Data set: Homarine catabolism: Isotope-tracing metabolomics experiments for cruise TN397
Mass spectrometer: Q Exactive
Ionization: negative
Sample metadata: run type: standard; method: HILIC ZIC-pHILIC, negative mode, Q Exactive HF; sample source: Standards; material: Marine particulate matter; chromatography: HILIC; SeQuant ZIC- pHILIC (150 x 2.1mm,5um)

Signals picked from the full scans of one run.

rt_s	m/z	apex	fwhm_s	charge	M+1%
518	61.0368	7.5e4	15	-	-
518	235.1214	4.8e4	28	-	-
518	134.0463	4.2e4	8	-	-
518	154.0614	5.1e4	5	-	-
518	109.0509	5.0e4	16	-	-
519	213.0735	8.6e4	21	-	-
519	151.0617	6.9e4	33	-	-
519	257.9392	4.7e4	6	-	-
519	115.0027	4.0e4	6	-	-
520	102.0549	4.5e5	14	-	-
520	112.0142	5.1e4	13	-	-
521	87.0440	3.0e5	26	-	-
521	289.0932	2.9e5	18	1	17
521	144.9745	5.2e4	11	-	-
522	194.9055	1.1e5	27	-	-
522	155.9462	4.4e4	21	-	-
522	117.9277	4.2e4	5	-	-
523	96.9763	4.0e5	226	-	-
523	117.0911	5.8e4	45	-	-
524	61.0040	1.0e5	25	-	-
524	226.8985	3.7e4	13	-	-
525	116.0468	3.2e5	16	-	-
525	80.0107	6.6e4	52	-	-
525	101.0345	6.3e4	21	-	-
525	157.0114	5.4e4	24	-	-
525	115.0503	5.3e4	14	-	-
526	122.0349	3.2e5	21	-	-
526	76.9868	3.0e5	4	-	-
526	138.0664	2.2e5	38	-	-
526	123.0190	7.8e4	10	-	-
526	94.0035	7.6e4	62	-	-
526	84.0273	7.1e4	14	-	-
526	191.0933	6.5e4	43	-	-
526	125.0710	4.6e4	14	-	-
526	206.0465	4.4e4	19	-	-
526	132.0193	3.7e4	13	-	-
527	310.9025	5.2e4	16	-	-
528	122.0714	3.6e4	12	-	-
528	121.0509	4.0e5	28	-	-
528	190.0617	6.5e4	12	-	-
528	203.0934	5.4e4	5	-	-
528	154.0614	4.2e4	12	-	-
529	179.0569	5.4e4	28	-	-
530	337.9065	3.9e4	8	-	-
531	151.0617	5.9e4	20	-	-
531	171.1383	5.2e4	18	-	-
531	99.0553	4.4e4	17	-	-
532	173.9569	1.7e5	25	1	18
532	232.9246	1.2e5	18	-	-
532	194.9394	7.1e4	23	-	-
533	61.0270	1.1e5	12	-	-
534	214.0804	8.8e4	27	-	-
534	85.0396	5.4e4	44	-	-
534	122.0714	5.1e4	10	-	-
534	75.9934	4.7e4	6	-	-
535	228.0888	4.2e4	14	-	-
536	61.0368	6.3e4	5	-	-
536	199.1701	3.8e4	26	-	-
537	164.0823	6.0e4	26	-	-
537	96.0444	3.8e4	6	-	-
538	105.0447	4.5e5	46	-	-
538	200.0938	7.8e4	38	-	-
538	148.0621	6.9e4	10	-	-
538	134.9596	6.4e4	22	-	-
538	193.0728	5.1e4	20	-	-
538	134.0459	4.4e4	6	-	-
538	115.0291	4.0e4	26	-	-
538	147.0303	3.9e4	5	-	-
538	284.2679	3.9e4	23	-	-
539	87.0440	3.0e5	23	-	-
539	286.9122	8.2e4	14	-	-
539	174.0667	6.3e4	14	-	-
539	239.1400	5.2e4	43	-	-
539	191.0568	5.1e4	8	-	-
539	188.0932	4.8e4	34	-	-
539	116.0343	4.6e4	10	-	-
539	98.9657	3.2e5	21	-	-
539	119.0339	1.5e5	11	-	-
539	257.9392	9.8e4	17	-	-
539	246.0573	7.4e4	11	-	-
539	136.8908	5.1e4	6	-	-
539	209.9339	5.0e4	9	-	-
539	239.1064	4.3e4	28	-	-
540	208.9344	5.2e5	10	-	-
540	210.9315	2.1e5	11	-	-
540	130.9564	3.9e4	7	-	-
541	134.8937	1.4e5	10	-	-
541	150.0301	7.4e4	50	-	-
541	174.0779	7.4e4	14	-	-
541	142.0402	5.5e4	24	-	-
541	188.0574	5.2e4	31	-	-
541	109.0508	5.0e4	16	-	-
541	178.0616	4.6e4	19	-	-
541	179.0570	4.3e4	9	-	-
541	176.0823	3.9e4	34	-	-
542	185.0455	5.1e4	14	-	-
542	203.0935	4.2e4	6	-	-
542	226.8979	4.2e4	15	-	-
544	204.0885	6.1e4	11	-	-
544	293.1764	4.4e4	7	-	-
